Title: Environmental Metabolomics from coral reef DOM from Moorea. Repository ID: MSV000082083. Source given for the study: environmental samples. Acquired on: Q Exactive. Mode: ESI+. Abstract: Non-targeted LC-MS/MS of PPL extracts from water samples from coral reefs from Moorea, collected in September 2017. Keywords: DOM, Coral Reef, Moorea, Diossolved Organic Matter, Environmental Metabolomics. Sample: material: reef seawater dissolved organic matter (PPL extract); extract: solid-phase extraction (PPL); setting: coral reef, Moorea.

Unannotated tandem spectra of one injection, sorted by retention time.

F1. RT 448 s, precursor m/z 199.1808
83.0856=11.29|100.0757=88.13|117.1022=6.53|199.1805=100.00

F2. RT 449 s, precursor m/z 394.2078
87.0442=81.54|101.0598=52.83|119.0704=50.15|155.0704=100.00|173.0811=43.68|187.0967=14.94|191.0916=9.85|205.1073=40.26|259.1176=19.47|291.1439=14.84

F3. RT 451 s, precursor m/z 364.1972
83.0493=3.49|101.0598=8.12|111.0441=29.32|115.0754=4.54|129.0547=12.81|143.0704=6.32|161.0811=4.13|169.0862=3.19|187.0966=100.00|201.1122=55.52

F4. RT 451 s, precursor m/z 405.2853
81.0701=13.18|93.0700=10.91|95.0856=15.00|113.0962=12.57|121.1013=16.85|139.1119=11.77|165.1276=12.68|277.2163=100.00|295.2268=22.39|369.2643=11.10

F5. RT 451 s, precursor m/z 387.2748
81.0702=40.01|85.1014=36.40|93.0700=28.71|95.0856=44.34|107.0858=27.12|113.0962=43.51|121.1014=41.67|139.1119=34.23|277.2163=100.00|295.2269=43.73

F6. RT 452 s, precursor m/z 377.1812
87.0442=94.79|101.0599=58.83|119.0706=56.99|119.0855=38.83|123.0805=41.04|145.1013=38.83|155.0703=66.67|292.1988=100.00|313.1795=47.32|359.1864=73.66

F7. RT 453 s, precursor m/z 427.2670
95.0857=16.31|107.0858=21.34|109.0648=15.72|119.0856=22.36|123.0805=16.67|157.1018=16.20|360.1520=15.76|378.1634=16.00|392.1771=16.09|427.2652=100.00

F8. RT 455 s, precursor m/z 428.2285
99.0442=72.51|117.0548=63.77|315.1587=80.37|333.1699=71.14|347.1857=63.48|361.1651=90.43|375.1806=61.82|379.1776=78.37|393.1939=100.00|411.2083=53.66

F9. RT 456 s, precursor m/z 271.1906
85.1014=79.64|95.0856=27.56|111.0442=57.91|113.0962=100.00|129.0547=30.83|143.0705=36.47|155.1068=46.00|193.1589=61.77|221.1540=95.36|229.0612=28.10

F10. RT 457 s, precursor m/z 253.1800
99.0805=28.15|119.0856=25.78|133.1013=18.63|159.1170=30.54|173.1327=25.15|177.1275=72.80|193.1588=51.32|199.1482=17.31|221.1539=100.00|253.1798=19.24

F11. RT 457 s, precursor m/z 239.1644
95.0856=13.48|105.0336=100.00|117.0547=40.55|119.0856=16.15|137.0962=15.42|149.0599=81.79|177.1276=17.57|193.1589=33.89|221.1538=43.02|239.1641=31.23

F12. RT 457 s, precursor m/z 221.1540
99.0805=22.11|105.0700=19.57|119.0856=24.00|123.0805=18.86|133.1012=19.18|161.0962=20.79|177.1276=100.00|193.1589=71.04|203.1067=19.26|221.1536=83.11

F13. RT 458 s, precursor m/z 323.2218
93.0700=6.77|109.0648=12.00|157.1012=5.80|159.1167=5.91|175.1119=11.67|177.1275=9.11|245.1172=7.12|291.1945=10.67|305.1737=6.40|323.2216=100.00

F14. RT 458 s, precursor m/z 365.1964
125.0597=37.79|219.1383=41.86|231.1746=44.57|259.1692=53.52|277.1797=100.00|287.1640=42.74|301.1795=44.65|329.1744=38.04|347.1862=86.93|365.1960=60.80

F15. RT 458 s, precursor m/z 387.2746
81.0701=25.90|85.1014=33.18|93.0700=23.73|95.0856=35.06|113.0962=42.02|121.1013=36.96|139.1119=27.81|165.1275=23.36|277.2162=100.00|295.2267=51.42

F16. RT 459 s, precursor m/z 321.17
109.0649=52.49|171.1169=28.15|175.1121=27.34|235.1329=31.18|243.1379=32.42|261.1478=32.01|275.1642=31.91|303.1590=56.59|303.1953=31.93|321.1692=100.00

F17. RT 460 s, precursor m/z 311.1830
107.0854=11.30|145.1016=10.82|159.1170=13.71|173.0964=15.60|177.0913=12.10|205.1225=13.98|219.1005=12.56|233.1172=14.54|293.1750=11.85|311.1829=100.00

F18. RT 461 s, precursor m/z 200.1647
75.1001=18.30|81.0701=100.00|85.0650=54.83|95.0856=98.97|105.0700=15.30|119.0859=15.69|123.1170=19.37|147.1170=62.55|165.1277=46.44|183.1381=22.00

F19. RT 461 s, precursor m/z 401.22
81.0703=94.91|95.0857=82.78|107.0858=87.59|109.0652=85.47|119.0856=82.64|133.1014=80.75|145.1015=76.98|157.1014=100.00|171.1175=72.64|383.1833=91.04

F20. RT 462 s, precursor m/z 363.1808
119.0856=25.95|257.1540=22.53|285.1490=37.45|299.1642=28.49|303.1594=22.83|313.1438=19.43|317.1754=20.95|327.1589=23.50|345.1696=46.00|363.1793=100.00

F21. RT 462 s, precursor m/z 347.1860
157.1014=26.27|171.1167=26.12|209.1329=23.65|255.1381=24.98|269.1537=28.42|283.1693=35.82|301.1798=31.27|311.1875=38.01|329.1749=59.62|347.1855=100.00

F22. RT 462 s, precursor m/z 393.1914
100.1122=37.63|109.0649=37.47|119.0858=45.60|241.1221=38.83|297.1494=40.47|315.1599=43.70|343.1547=43.54|361.1662=38.01|375.1803=43.01|393.1895=100.00

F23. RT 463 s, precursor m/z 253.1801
109.1013=100.00|119.0856=56.74|133.1013=70.46|175.1118=50.83|193.1225=73.88|193.1587=54.35|221.1178=62.50|221.1535=87.79|235.1694=53.71|253.1786=99.66

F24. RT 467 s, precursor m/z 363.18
171.1174=26.73|197.1330=29.74|225.1285=26.42|285.1488=40.87|299.1646=33.59|303.1592=27.29|317.1757=36.23|327.1590=33.28|345.1698=48.68|363.1796=100.00

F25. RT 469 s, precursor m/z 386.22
119.0492=8.75|120.0527=11.20|164.1072=8.42|192.1384=17.14|193.1418=36.40|194.1447=34.86|195.1472=15.38|206.1543=64.01|224.1649=100.00|294.1698=13.29

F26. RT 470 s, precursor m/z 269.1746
81.0337=100.00|95.0855=10.89|107.0856=9.82|141.0547=57.28|149.0963=8.77|177.1275=15.89|191.1432=9.83|209.1180=9.21|237.1119=9.83|251.1643=9.23

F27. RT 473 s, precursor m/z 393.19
133.1016=28.72|157.1011=28.19|255.1382=31.71|283.1326=29.57|297.1480=30.84|315.1587=40.29|343.1539=32.25|361.1656=38.68|375.1777=46.15|393.1891=100.00

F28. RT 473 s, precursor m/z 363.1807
83.0494=67.63|119.0858=20.56|157.1015=22.31|161.0964=23.14|257.1541=20.10|285.1489=25.78|299.1644=24.68|317.1753=20.36|345.1701=42.50|363.1794=100.00

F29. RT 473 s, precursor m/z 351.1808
107.0858=49.10|159.1168=47.25|187.1120=60.72|231.1387=48.35|233.1174=62.12|235.1332=87.31|273.1485=62.92|287.1642=52.32|333.1697=69.12|351.1783=100.00

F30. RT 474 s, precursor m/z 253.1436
109.0650=16.27|113.0598=14.48|127.0755=18.70|141.0547=22.67|151.0756=15.95|179.0705=25.88|197.0810=60.11|207.1383=100.00|221.1177=42.43|253.1435=78.96
